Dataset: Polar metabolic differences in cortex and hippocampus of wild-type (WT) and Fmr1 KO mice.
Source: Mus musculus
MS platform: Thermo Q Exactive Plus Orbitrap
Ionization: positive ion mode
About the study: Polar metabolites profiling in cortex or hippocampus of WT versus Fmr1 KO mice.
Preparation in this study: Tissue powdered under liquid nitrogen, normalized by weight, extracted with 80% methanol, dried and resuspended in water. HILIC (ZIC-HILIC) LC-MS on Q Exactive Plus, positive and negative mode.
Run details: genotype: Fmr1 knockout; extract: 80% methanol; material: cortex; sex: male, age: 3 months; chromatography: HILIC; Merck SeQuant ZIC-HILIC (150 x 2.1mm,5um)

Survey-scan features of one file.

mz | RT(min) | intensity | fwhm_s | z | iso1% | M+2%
126.022 | 8.52 | 1.7e8 | 17 | 1 | 0 | 4
104.071 | 8.52 | 3.4e7 | 6 | - | - | -
87.045 | 8.52 | 2.0e7 | 6 | - | - | -
251.036 | 8.52 | 1.0e7 | 13 | 1 | 4 | 10
146.092 | 8.52 | 6.9e6 | 16 | - | - | -
127.025 | 8.52 | 3.8e6 | 17 | - | - | -
108.012 | 8.52 | 3.8e6 | 17 | - | - | -
626.080 | 8.52 | 1.7e6 | 11 | 1 | 20 | 25
127.021 | 8.52 | 1.4e6 | 17 | - | - | -
131.053 | 8.55 | 7.4e6 | 8 | 1 | 13 | 16
134.045 | 8.55 | 1.8e6 | 4 | - | - | -
190.071 | 8.55 | 1.1e6 | 20 | - | - | -
202.071 | 8.55 | 7.6e5 | 21 | - | - | -
127.019 | 8.55 | 6.6e5 | 18 | - | - | -
86.061 | 8.59 | 3.1e7 | 7 | - | - | -
148.004 | 8.59 | 6.2e5 | 21 | - | - | -
104.071 | 8.62 | 1.1e8 | 4 | - | - | -
523.104 | 8.62 | 6.8e5 | 14 | - | - | -
158.045 | 8.66 | 6.8e6 | 10 | - | - | -
116.034 | 8.66 | 9.5e5 | 10 | - | - | -
308.091 | 8.69 | 5.1e7 | 25 | 1 | 11 | 5
184.064 | 8.69 | 1.3e6 | 17 | - | - | -
104.071 | 8.71 | 1.4e8 | 6 | 1 | 0 | -
87.045 | 8.71 | 6.3e7 | 10 | 1 | 4 | 1
102.055 | 8.71 | 5.4e6 | 11 | - | - | -
227.114 | 8.73 | 5.6e6 | 20 | 1 | 10 | -
179.048 | 8.73 | 1.5e6 | 24 | - | - | -
86.061 | 8.76 | 5.0e7 | 13 | 1 | 4 | -
105.074 | 8.76 | 6.8e6 | 21 | 1 | 9 | -
250.093 | 8.76 | 6.9e5 | 20 | - | - | -
399.144 | 8.78 | 9.1e6 | 18 | 1 | 17 | 4
156.077 | 8.78 | 5.1e6 | 11 | - | - | -
80.050 | 8.78 | 9.7e5 | 23 | - | - | -
384.115 | 8.78 | 7.2e5 | 24 | 1 | 19 | -
87.045 | 8.80 | 5.8e7 | 13 | 1 | 5 | 1
216.063 | 8.80 | 3.6e6 | 21 | 1 | 8 | -
105.068 | 8.80 | 6.2e5 | 20 | - | - | -
104.071 | 8.83 | 1.4e8 | 10 | - | - | -
184.084 | 8.83 | 1.3e6 | 17 | - | - | -
148.054 | 8.83 | 7.0e5 | 20 | - | - | -
176.055 | 8.85 | 2.2e7 | 16 | - | - | -
134.045 | 8.85 | 2.1e7 | 13 | - | - | -
148.065 | 8.85 | 7.2e5 | 21 | - | - | -
198.053 | 8.85 | 6.2e5 | 18 | - | - | -
367.139 | 8.88 | 3.8e6 | 14 | 1 | 11 | -
330.073 | 8.88 | 9.6e5 | 17 | - | - | -
184.073 | 8.90 | 2.9e8 | 25 | 1 | 5 | 1
86.097 | 8.90 | 1.4e6 | 18 | - | - | -
185.071 | 8.90 | 1.1e6 | 21 | - | - | -
206.055 | 8.90 | 7.8e5 | 16 | - | - | -
84.045 | 8.92 | 3.0e7 | 7 | - | - | -
116.034 | 8.92 | 2.7e6 | 13 | - | - | -
106.050 | 8.92 | 1.8e6 | 30 | - | - | -
125.000 | 8.92 | 1.7e6 | 24 | - | - | -
178.123 | 8.92 | 1.6e6 | 25 | 1 | 13 | -
150.065 | 8.92 | 1.3e6 | 23 | - | - | -
262.050 | 8.95 | 4.4e6 | 27 | 1 | 4 | 5
148.067 | 8.95 | 9.7e5 | 24 | - | - | -
176.055 | 8.97 | 2.6e7 | 11 | 1 | 7 | 1
184.065 | 8.97 | 2.3e6 | 20 | - | - | -
148.060 | 8.99 | 1.5e8 | 24 | 1 | 0 | -
130.050 | 8.99 | 6.0e7 | 17 | - | - | -
84.045 | 8.99 | 3.2e7 | 10 | - | - | -
158.045 | 8.99 | 1.4e7 | 21 | 1 | 8 | -
102.055 | 8.99 | 1.2e7 | 21 | 1 | 4 | -
149.064 | 8.99 | 9.0e6 | 23 | 1 | 2 | -
198.037 | 8.99 | 1.5e6 | 18 | - | - | -
88.040 | 9.02 | 7.8e6 | 24 | 1 | 5 | -
113.071 | 9.02 | 6.7e5 | 17 | - | - | -
116.071 | 9.02 | 6.2e5 | 23 | - | - | -
134.045 | 9.04 | 3.1e7 | 20 | 1 | 4 | 1
118.061 | 9.04 | 6.4e6 | 16 | 1 | 4 | -
162.076 | 9.04 | 3.6e6 | 17 | 1 | 7 | -
116.034 | 9.04 | 3.5e6 | 17 | 1 | 5 | -
223.119 | 9.04 | 1.5e6 | 17 | 1 | 12 | -
156.077 | 9.06 | 2.1e7 | 18 | - | - | -
241.129 | 9.06 | 9.8e6 | 17 | 1 | 10 | -
159.076 | 9.06 | 5.8e6 | 17 | 1 | 8 | -
176.103 | 9.06 | 5.3e6 | 17 | 1 | 7 | -
144.066 | 9.06 | 1.8e6 | 20 | 1 | 8 | -
428.036 | 9.09 | 9.1e6 | 24 | 1 | 11 | 3
110.072 | 9.09 | 6.2e6 | 20 | 1 | 6 | -
249.054 | 9.09 | 9.5e5 | 21 | - | - | -
157.080 | 9.13 | 1.8e6 | 23 | - | - | -
104.107 | 9.13 | 1.1e6 | 6 | - | - | -
489.114 | 9.16 | 4.8e6 | 20 | 1 | 15 | 4
74.024 | 9.16 | 1.6e6 | 26 | - | - | -
147.076 | 9.18 | 5.7e6 | 34 | - | - | -
112.051 | 9.18 | 7.7e5 | 19 | - | - | -
118.086 | 9.21 | 5.3e6 | 14 | - | - | -
212.043 | 9.21 | 2.2e6 | 21 | 1 | 6 | -
138.055 | 9.21 | 7.0e5 | 21 | - | - | -
276.119 | 9.23 | 3.6e7 | 16 | 1 | 11 | 1
275.052 | 9.23 | 1.6e6 | 17 | - | - | -
204.087 | 9.23 | 9.9e5 | 23 | - | - | -
232.129 | 9.28 | 2.2e6 | 17 | 1 | 10 | -
608.089 | 9.28 | 8.2e5 | 19 | 1 | 19 | -
118.086 | 9.30 | 5.5e6 | 14 | - | - | -
126.103 | 9.30 | 3.0e6 | 17 | 1 | 7 | -
109.076 | 9.30 | 1.4e6 | 19 | 1 | 7 | -
192.032 | 9.30 | 1.4e6 | 23 | - | - | -
325.043 | 9.30 | 1.1e6 | 19 | 1 | 13 | -
205.082 | 9.30 | 1.0e6 | 19 | - | - | -
146.027 | 9.30 | 7.4e5 | 23 | - | - | -
617.948 | 9.33 | 7.3e5 | 40 | - | - | -
98.985 | 9.35 | 2.0e6 | 89 | - | - | -
277.139 | 9.42 | 2.1e6 | 19 | 1 | 12 | -
231.097 | 9.47 | 9.0e5 | 22 | - | - | -
212.095 | 9.49 | 1.1e7 | 134 | - | - | -
283.045 | 9.52 | 2.4e6 | 19 | 1 | 5 | -
137.046 | 9.52 | 2.3e6 | 20 | 1 | 6 | -
235.092 | 9.52 | 1.0e6 | 16 | 1 | 10 | -
349.054 | 9.57 | 1.8e6 | 20 | 1 | 11 | -
142.026 | 9.59 | 1.3e7 | 20 | 1 | 2 | 1
233.149 | 9.69 | 1.1e6 | 26 | 1 | 11 | -
176.961 | 9.73 | 6.1e5 | 22 | - | - | -
144.982 | 9.76 | 7.7e5 | 14 | - | - | -
104.107 | 9.81 | 9.9e6 | 6 | - | - | -
233.113 | 9.85 | 2.2e6 | 22 | 1 | 10 | -
223.075 | 9.85 | 1.1e6 | 19 | 1 | 8 | -
324.059 | 9.88 | 1.4e6 | 26 | 1 | 11 | -
621.444 | 9.88 | 8.1e5 | 50 | - | - | -
437.133 | 9.90 | 2.0e6 | 26 | 1 | 19 | -
447.067 | 9.90 | 1.1e6 | 17 | - | - | -
710.077 | 9.93 | 1.3e6 | 62 | - | - | -
709.934 | 9.93 | 1.3e6 | 50 | - | - | -
260.197 | 9.93 | 1.2e6 | 19 | 1 | 12 | -
621.569 | 9.93 | 6.9e5 | 53 | - | - | -
104.107 | 9.95 | 1.3e8 | 6 | - | - | -
621.193 | 9.95 | 6.9e5 | 49 | - | - | -
709.791 | 9.97 | 9.5e5 | 60 | - | - | -
157.079 | 9.97 | 8.5e5 | 7 | - | - | -
86.097 | 9.97 | 7.3e5 | 6 | - | - | -
710.220 | 10.00 | 1.0e6 | 57 | - | - | -
621.318 | 10.00 | 9.4e5 | 37 | - | - | -
508.003 | 10.05 | 1.7e6 | 21 | 1 | 14 | -
104.103 | 10.05 | 1.1e6 | 7 | - | - | -
359.085 | 10.05 | 7.9e5 | 14 | - | - | -
203.052 | 10.07 | 1.6e6 | 13 | - | - | -
405.009 | 10.07 | 1.5e6 | 21 | 1 | 11 | -
104.104 | 10.07 | 1.3e6 | 17 | - | - | -
205.155 | 10.07 | 1.3e6 | 16 | - | - | -
213.098 | 10.07 | 9.8e5 | 127 | - | - | -
105.104 | 10.07 | 7.6e5 | 21 | - | - | -
104.111 | 10.09 | 1.5e6 | 20 | - | - | -
104.107 | 10.14 | 2.0e8 | 19 | 1 | 0 | -
105.111 | 10.14 | 1.2e7 | 14 | 1 | 5 | -
88.076 | 10.14 | 3.2e6 | 219 | 1 | 5 | -
327.080 | 10.16 | 3.3e6 | 29 | 1 | 12 | -
291.130 | 10.16 | 7.4e5 | 17 | - | - | -
104.104 | 10.19 | 1.1e6 | 10 | - | - | -
132.077 | 10.21 | 4.6e7 | 6 | 1 | 4 | -
258.110 | 10.21 | 2.7e6 | 6 | - | - | -
84.045 | 10.21 | 2.5e6 | 29 | - | - | -
90.055 | 10.21 | 1.2e6 | 6 | - | - | -
710.363 | 10.21 | 6.2e5 | 40 | - | - | -
727.123 | 10.26 | 6.0e5 | 14 | 1 | 29 | -
364.065 | 10.28 | 1.2e7 | 21 | 1 | 10 | 2
152.057 | 10.28 | 3.4e6 | 21 | 1 | 6 | -
157.079 | 10.28 | 1.8e6 | 6 | - | - | -
343.053 | 10.33 | 8.6e5 | 27 | - | - | -
427.095 | 10.36 | 1.0e6 | 20 | 1 | 21 | -
305.098 | 10.38 | 1.7e7 | 23 | 1 | 13 | 2
148.060 | 10.38 | 1.1e7 | 26 | 1 | 6 | -
350.155 | 10.38 | 6.8e6 | 23 | 1 | 14 | 3
631.170 | 10.38 | 1.2e6 | 22 | 1 | 25 | -
287.087 | 10.38 | 8.3e5 | 24 | - | - | -
175.144 | 10.40 | 1.5e6 | 19 | 1 | 10 | -
242.642 | 10.40 | 8.1e5 | 23 | 2 | 23 | -
277.103 | 10.43 | 1.6e7 | 23 | 1 | 11 | 1
366.150 | 10.43 | 2.1e6 | 17 | 1 | 14 | -
132.077 | 10.48 | 2.7e7 | 9 | 1 | 5 | -
147.076 | 10.48 | 2.5e6 | 6 | - | - | -
261.037 | 10.48 | 1.4e6 | 32 | 1 | 8 | -
258.110 | 10.48 | 8.5e5 | 10 | - | - | -
118.086 | 10.52 | 6.0e6 | 39 | - | - | -
144.982 | 10.52 | 6.7e5 | 33 | - | - | -
118.086 | 10.60 | 5.6e6 | 19 | - | - | -
157.079 | 10.60 | 2.5e6 | 10 | - | - | -
203.150 | 10.60 | 1.6e6 | 22 | 1 | 9 | -
155.154 | 10.60 | 1.4e6 | 10 | - | - | -
215.154 | 10.60 | 1.1e6 | 9 | - | - | -
185.111 | 10.60 | 1.0e6 | 10 | - | - | -
355.019 | 10.69 | 2.0e6 | 20 | 1 | 8 | -
613.159 | 10.81 | 5.4e6 | 20 | 1 | 25 | 9
307.083 | 10.81 | 2.6e6 | 20 | 2 | 23 | -
132.077 | 10.84 | 2.3e7 | 10 | 1 | 4 | -
258.110 | 10.84 | 1.1e6 | 6 | - | - | -
118.086 | 10.91 | 5.8e6 | 22 | - | - | -
444.031 | 11.08 | 2.0e6 | 22 | 1 | 11 | 4
988.644 | 11.20 | 2.1e6 | 23 | - | - | -
988.467 | 11.23 | 1.6e6 | 25 | - | - | -
215.016 | 11.23 | 1.4e6 | 17 | 1 | 8 | -
933.609 | 11.23 | 1.3e6 | 25 | 3 | 94 | -
934.054 | 11.23 | 8.4e5 | 17 | - | - | -
988.585 | 11.25 | 2.3e6 | 23 | - | - | -
933.831 | 11.25 | 2.1e6 | 23 | - | - | -
988.526 | 11.25 | 1.9e6 | 23 | 1 | 6 | -
988.761 | 11.25 | 1.8e6 | 28 | 1 | 16 | 13
884.525 | 11.25 | 8.1e5 | 22 | - | - | -
